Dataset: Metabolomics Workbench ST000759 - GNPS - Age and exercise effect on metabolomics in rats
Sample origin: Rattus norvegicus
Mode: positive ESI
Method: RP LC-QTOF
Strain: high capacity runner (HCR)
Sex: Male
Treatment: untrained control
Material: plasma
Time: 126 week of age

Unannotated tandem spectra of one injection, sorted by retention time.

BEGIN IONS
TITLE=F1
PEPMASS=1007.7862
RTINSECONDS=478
413.2678 72
617.5099 100
1007.7824 64
END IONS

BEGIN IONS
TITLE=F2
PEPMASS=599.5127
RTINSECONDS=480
59.0648 9
59.0695 2
209.0793 4
231.1003 13
313.2673 9
413.2632 13
599.5118 100
END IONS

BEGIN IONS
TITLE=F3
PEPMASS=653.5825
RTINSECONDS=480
59.0615 20
88.1142 5
297.2642 2
298.2781 2
311.2888 10
312.2813 1
312.3050 9
337.2545 3
338.2831 4
339.2802 2
339.2950 4
635.5942 5
653.5746 100
END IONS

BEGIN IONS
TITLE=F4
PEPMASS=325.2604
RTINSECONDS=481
59.0617 3
84.0840 15
88.1134 100
127.0933 11
127.0989 7
197.1284 6
199.1469 11
208.1697 24
223.1000 9
224.1064 14
238.1481 6
242.1853 16
283.1751 31
325.2609 22
END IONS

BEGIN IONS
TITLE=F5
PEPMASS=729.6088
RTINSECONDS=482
59.0602 35
339.1417 54
470.3576 32
628.6109 12
644.5296 100
669.4482 64
669.4610 38
694.6035 52
712.5950 13
END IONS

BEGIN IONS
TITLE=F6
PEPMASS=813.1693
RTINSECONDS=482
184.0730 78
185.0747 5
618.6243 6
629.5632 4
632.6320 10
640.5905 16
641.5880 7
641.6290 4
753.5390 4
764.5892 22
765.5698 6
765.5948 13
783.6356 4
795.7022 3
801.6835 100
801.7236 4
802.6845 77
813.1636 75
END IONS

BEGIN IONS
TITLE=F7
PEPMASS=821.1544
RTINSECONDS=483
600.5968 2
600.6146 2
618.6211 3
619.6123 3
780.5897 1
791.6235 4
821.1567 100
END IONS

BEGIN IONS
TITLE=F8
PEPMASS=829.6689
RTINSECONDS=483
184.0717 100
185.0746 24
186.0749 10
640.5831 9
640.6072 9
645.4695 4
646.4791 9
652.5977 10
764.5977 35
769.6096 4
770.4933 14
770.5366 5
776.5778 15
794.6316 5
811.6978 8
812.4845 9
823.6650 95
824.6719 9
END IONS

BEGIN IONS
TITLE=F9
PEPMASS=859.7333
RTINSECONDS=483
184.0726 17
801.6833 100
859.7323 27
END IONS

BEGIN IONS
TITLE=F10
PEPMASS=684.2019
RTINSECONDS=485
147.0653 1
207.0322 2
221.0843 5
267.0002 2
281.0501 3
295.1031 1
341.0188 18
355.0702 11
400.9851 2
429.0891 25
489.0581 1
684.2034 100
END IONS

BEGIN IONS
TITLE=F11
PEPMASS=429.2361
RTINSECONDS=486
57.0733 1
88.1121 4
89.1191 3
101.1142 1
135.0765 1
163.1083 1
165.0923 16
175.1137 2
247.1781 3
342.2059 1
429.2411 100
END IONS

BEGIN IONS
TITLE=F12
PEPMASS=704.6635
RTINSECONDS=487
59.0625 5
59.0729 1
184.0717 6
369.3537 3
370.3515 3
628.6076 5
646.6059 2
704.6624 100
END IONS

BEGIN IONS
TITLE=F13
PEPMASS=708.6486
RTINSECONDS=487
88.1135 68
100.1109 9
296.2888 19
495.2592 17
514.3718 7
551.2976 10
551.3401 28
607.3699 16
607.3926 15
631.5489 8
649.5397 10
663.4499 54
663.4735 5
663.4910 12
673.6115 5
691.4570 24
691.5249 11
708.6581 100
END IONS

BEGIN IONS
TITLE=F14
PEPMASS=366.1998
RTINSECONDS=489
88.1133 47
201.0444 10
201.0566 4
265.1291 5
279.0956 100
349.2861 5
366.2021 27
END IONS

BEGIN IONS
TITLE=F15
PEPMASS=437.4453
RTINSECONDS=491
88.1124 78
113.1332 4
122.0317 4
149.0215 51
150.0258 30
155.1132 5
167.0341 14
168.0350 9
256.9611 9
262.1573 11
279.1555 6
280.1752 15
350.3478 10
377.1884 6
392.2869 100
402.3431 9
420.3723 20
437.4511 74
END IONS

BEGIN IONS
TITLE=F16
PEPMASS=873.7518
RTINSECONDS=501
184.0734 15
786.5999 17
815.6985 100
873.7477 32
END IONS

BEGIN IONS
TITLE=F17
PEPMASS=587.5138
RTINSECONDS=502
59.0620 20
197.1411 1
313.2708 1
314.2833 1
552.5182 4
570.4296 4
570.4620 1
587.5127 100
END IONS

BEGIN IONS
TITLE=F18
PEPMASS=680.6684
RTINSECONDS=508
59.0627 6
495.2645 14
551.3227 19
607.3877 28
662.6351 4
663.4518 100
663.6079 4
680.6635 69
END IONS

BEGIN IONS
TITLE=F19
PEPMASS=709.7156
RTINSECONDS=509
59.0600 1
88.1124 19
264.2595 2
341.2159 4
496.2622 1
604.6030 14
607.3845 2
622.6066 3
664.4526 5
709.7129 100
END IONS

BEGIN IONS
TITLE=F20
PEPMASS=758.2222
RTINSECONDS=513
147.0651 2
184.0733 1
207.0321 2
221.0833 4
266.9986 1
281.0510 17
295.1025 1
326.9662 1
341.0181 7
355.0700 6
415.0368 6
429.0876 9
503.1066 13
741.1926 1
758.2208 100
END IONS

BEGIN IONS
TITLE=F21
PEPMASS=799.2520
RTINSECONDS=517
59.0625 7
149.0232 3
150.0249 1
167.0336 1
184.0689 2
261.1462 1
279.1569 2
280.1627 2
391.2836 11
392.2893 8
659.6223 1
737.4420 2
739.5678 1
740.4713 1
759.5693 1
782.5476 1
796.7280 1
799.2463 100
END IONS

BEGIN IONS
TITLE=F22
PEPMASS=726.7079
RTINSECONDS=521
59.0622 8
88.1128 100
357.2057 10
358.2086 9
369.3488 4
370.3568 7
372.3634 4
453.3596 3
650.6306 4
666.4404 4
668.6411 5
685.4473 5
691.6016 6
708.6798 6
709.6401 4
END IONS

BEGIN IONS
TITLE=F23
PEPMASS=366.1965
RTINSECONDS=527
88.1140 38
201.0464 18
223.1043 4
279.0928 100
282.1777 4
349.2857 3
366.1999 18
END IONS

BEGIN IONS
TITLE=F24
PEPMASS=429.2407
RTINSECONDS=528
88.1125 3
149.0958 7
163.1129 14
165.0905 77
175.1115 5
177.0910 9
187.1077 3
191.1049 8
205.1209 11
215.1431 4
219.1384 7
233.1563 3
289.2124 3
303.2284 4
317.2499 3
345.2824 3
401.3459 6
429.2403 100
END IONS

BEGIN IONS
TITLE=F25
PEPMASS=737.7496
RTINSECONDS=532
88.1135 40
264.2683 5
614.6221 2
632.6324 26
650.6430 11
737.7473 100
END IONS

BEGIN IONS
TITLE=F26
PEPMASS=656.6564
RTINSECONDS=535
183.1701 1
281.0129 1
309.0482 3
355.2817 1
383.3192 2
411.3476 3
439.3799 16
467.4139 3
495.4348 4
551.4818 1
591.3740 3
608.6436 1
621.4125 1
621.5814 3
638.6074 1
638.6382 2
639.5086 1
656.6509 100
END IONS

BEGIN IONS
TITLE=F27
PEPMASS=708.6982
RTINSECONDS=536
59.0627 11
88.1133 4
339.2911 1
368.3433 1
369.3488 1
409.3312 3
411.3441 3
435.3503 1
549.4916 1
551.3426 1
631.5483 2
632.6377 2
648.5440 1
663.4423 1
673.6104 1
690.6707 3
691.7289 2
708.6942 100
END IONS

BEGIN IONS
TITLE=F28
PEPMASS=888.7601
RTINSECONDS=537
571.4777 5
573.4865 16
575.5041 11
591.4991 3
597.4883 12
599.5017 14
787.6115 3
835.7214 3
853.7253 100
871.7357 8
888.7586 83
END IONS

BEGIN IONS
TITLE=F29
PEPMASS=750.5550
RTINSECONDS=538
88.1125 9
397.3820 2
709.3800 55
750.5574 100
END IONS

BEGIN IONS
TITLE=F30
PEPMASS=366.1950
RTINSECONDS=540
88.1133 63
201.0492 13
279.0931 100
282.1786 3
END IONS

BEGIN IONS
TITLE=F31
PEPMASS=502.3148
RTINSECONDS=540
88.1137 30
89.1172 5
102.1310 6
111.0956 7
149.0932 1
167.9913 4
485.3397 5
502.3157 100
END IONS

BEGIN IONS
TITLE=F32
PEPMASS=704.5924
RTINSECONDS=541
135.1194 6
147.1147 4
159.1157 5
161.1308 5
184.0734 9
185.0762 4
203.1792 4
301.2179 8
367.3377 100
369.3532 93
383.3286 13
385.3423 5
668.6635 5
669.5538 15
669.5835 17
686.5736 7
686.6187 6
686.6973 11
END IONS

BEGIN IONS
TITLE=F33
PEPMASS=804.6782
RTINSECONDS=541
184.0723 10
413.2654 85
414.2676 100
621.4835 9
745.4728 5
804.6799 89
END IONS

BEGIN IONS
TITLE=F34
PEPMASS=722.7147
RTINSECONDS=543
59.0623 11
88.1141 2
369.3491 5
370.3567 2
423.3612 3
425.3580 2
449.3714 2
575.5067 4
581.5427 4
607.5621 2
607.5738 2
646.6518 4
687.6045 2
704.6849 5
704.7092 4
705.4839 2
705.5714 4
722.7111 100
END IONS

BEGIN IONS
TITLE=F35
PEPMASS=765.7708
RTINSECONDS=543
88.1140 10
102.1273 56
103.1313 4
369.3511 8
370.3497 11
413.2579 7
467.4218 5
580.5402 54
646.6461 22
647.6351 4
648.6196 4
648.6553 30
664.6616 6
666.6775 13
680.6262 26
703.5303 5
730.6149 8
765.7783 100
END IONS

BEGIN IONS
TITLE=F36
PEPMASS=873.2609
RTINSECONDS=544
59.0636 6
125.0055 1
184.0721 8
786.5818 3
786.6159 6
813.1633 1
814.4981 2
873.2685 100
END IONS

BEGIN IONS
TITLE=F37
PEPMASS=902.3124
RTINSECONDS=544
59.0654 7
88.1118 33
185.0832 5
576.4908 2
604.5258 5
625.5198 10
842.5825 3
867.7283 15
884.7198 12
902.3224 100
END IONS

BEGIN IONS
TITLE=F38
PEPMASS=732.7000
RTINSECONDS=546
88.1128 14
133.0846 1
177.1111 1
184.0725 3
367.3254 1
369.3512 4
370.3566 7
371.3578 4
383.3235 1
411.3618 3
547.3348 5
696.5792 1
697.5693 1
697.6089 1
715.5113 1
715.6014 5
730.3452 1
732.6986 100
END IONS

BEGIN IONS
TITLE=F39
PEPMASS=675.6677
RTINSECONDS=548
360.3518 30
640.6260 100
658.6387 3
675.6640 10
END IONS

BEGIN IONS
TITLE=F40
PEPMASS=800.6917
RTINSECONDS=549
88.1132 25
149.0217 16
150.0249 5
184.0726 42
185.0803 4
367.3259 4
391.2787 27
392.2845 45
393.2900 33
575.5030 4
680.6096 17
680.6312 6
696.5794 5
696.5947 7
703.5505 4
722.6075 4
740.6262 100
764.6282 6
END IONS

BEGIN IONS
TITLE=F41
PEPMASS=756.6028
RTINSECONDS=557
184.0726 1
337.2409 15
397.2909 2
416.3081 1
696.5851 27
756.6064 100
END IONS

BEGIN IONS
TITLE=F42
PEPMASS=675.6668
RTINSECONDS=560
360.3525 15
640.6290 100
675.6635 14
END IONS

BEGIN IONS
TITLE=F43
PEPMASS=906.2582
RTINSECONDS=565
147.0662 1
207.0318 1
221.0861 3
266.9986 1
281.0505 3
295.0998 1
341.0171 5
355.0718 11
400.9916 1
415.0287 1
415.0472 1
429.0875 16
489.0533 1
503.1028 1
651.1422 1
889.2229 1
889.2466 1
906.2570 100
END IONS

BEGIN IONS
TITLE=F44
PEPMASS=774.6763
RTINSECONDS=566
88.1126 16
184.0743 3
500.4862 1
518.4856 1
520.5079 1
687.5591 1
689.5793 2
689.6197 1
756.5352 2
756.5847 1
774.6722 100
END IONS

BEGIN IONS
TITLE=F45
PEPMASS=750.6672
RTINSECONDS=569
88.1135 51
453.3996 3
549.4777 2
715.5901 5
715.6453 3
750.6733 100
END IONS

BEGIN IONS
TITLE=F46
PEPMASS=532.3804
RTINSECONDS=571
89.0057 3
115.0217 3
143.0161 28
161.0277 3
233.1884 4
277.2170 3
329.2140 38
403.2252 5
515.3534 9
515.4127 100
532.3851 37
END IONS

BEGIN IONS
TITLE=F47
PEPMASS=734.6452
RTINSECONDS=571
147.1152 2
184.0721 18
201.1615 2
241.1956 3
287.2377 4
297.2587 2
305.2472 27
369.3525 2
385.0103 2
395.3660 30
397.3807 6
413.3768 34
609.2537 6
699.3896 3
699.6055 7
699.6999 2
717.6154 30
734.6437 100
END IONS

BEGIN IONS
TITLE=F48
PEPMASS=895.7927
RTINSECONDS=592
547.4733 7
548.4774 11
573.4883 7
574.4898 14
575.5027 9
576.5070 15
595.4728 12
596.4758 23
597.4882 54
598.4908 98
599.5042 36
600.5067 71
601.5198 13
602.5228 20
624.5045 11
650.5220 7
860.7191 11
878.7303 100
END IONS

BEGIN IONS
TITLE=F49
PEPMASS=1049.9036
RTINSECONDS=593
184.0734 11
623.4974 1
631.6183 1
635.4531 2
647.5170 1
649.5323 1
707.4576 2
721.4935 1
767.6157 1
769.6600 1
936.5432 2
945.6832 1
949.7110 1
967.7142 1
989.6785 1
1031.8898 3
1031.9200 1
1049.8936 100
END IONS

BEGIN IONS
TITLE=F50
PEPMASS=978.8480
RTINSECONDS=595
88.1137 1
100.1139 2
102.1293 11
673.4996 1
925.7826 2
943.7618 1
943.8043 2
975.7297 1
978.8411 100
END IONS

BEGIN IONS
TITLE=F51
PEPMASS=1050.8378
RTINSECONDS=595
100.1129 29
184.0744 100
623.5134 20
624.4931 29
770.6708 19
849.7006 35
949.6981 16
949.7298 34
965.6768 23
965.7076 53
983.7879 24
990.6925 22
997.6833 27
997.8304 15
999.7975 18
999.8467 18
1015.8373 51
1033.8668 15
END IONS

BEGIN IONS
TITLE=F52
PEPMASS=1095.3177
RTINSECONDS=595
59.0652 3
950.7146 16
1035.6488 1
1095.3284 100
END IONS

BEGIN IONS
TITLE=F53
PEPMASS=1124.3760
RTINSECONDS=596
88.1137 20
899.7144 17
923.6924 2
1124.3627 100
END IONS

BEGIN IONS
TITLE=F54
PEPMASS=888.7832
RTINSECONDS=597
88.1128 4
575.5016 12
577.5176 100
615.4979 5
871.7332 19
END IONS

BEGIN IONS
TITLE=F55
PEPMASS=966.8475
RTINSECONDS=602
88.1135 30
963.7457 1
966.8427 100
END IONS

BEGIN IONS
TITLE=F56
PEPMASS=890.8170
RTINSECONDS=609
88.1129 14
264.2667 1
575.5018 4
577.5183 16
579.5347 1
586.5908 1
591.4942 1
603.5474 1
617.5070 2
663.6329 1
789.6132 1
873.7557 5
890.8082 100
END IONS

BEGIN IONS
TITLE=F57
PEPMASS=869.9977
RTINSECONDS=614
88.1139 14
184.0674 8
601.5391 30
782.5729 100
END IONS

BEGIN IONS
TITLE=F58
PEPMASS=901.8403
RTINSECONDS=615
576.5018 9
577.5096 11
578.5131 11
599.5013 10
600.5068 38
601.5115 76
602.5181 100
603.5261 94
604.5298 80
605.5405 14
606.5451 10
626.5242 5
627.5256 11
628.5290 11
645.4871 6
866.7565 12
884.7702 89
898.9061 4
END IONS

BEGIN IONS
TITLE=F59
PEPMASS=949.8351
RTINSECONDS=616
311.2379 5
339.2891 7
575.5012 6
576.5059 9
601.5173 17
602.5216 27
603.5350 64
604.5381 100
626.5230 6
627.5333 5
628.5385 10
630.5539 5
649.5189 24
650.5235 50
651.5354 6
652.5386 12
676.5375 9
932.7791 48
END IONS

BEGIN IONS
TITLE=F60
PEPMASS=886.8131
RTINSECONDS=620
263.2372 4
563.5024 9
573.4868 3
575.5031 12
587.5030 44
589.5181 100
591.5332 12
599.5033 60
601.5182 37
603.5348 7
613.5187 15
627.5345 8
851.7454 6
869.7604 44
END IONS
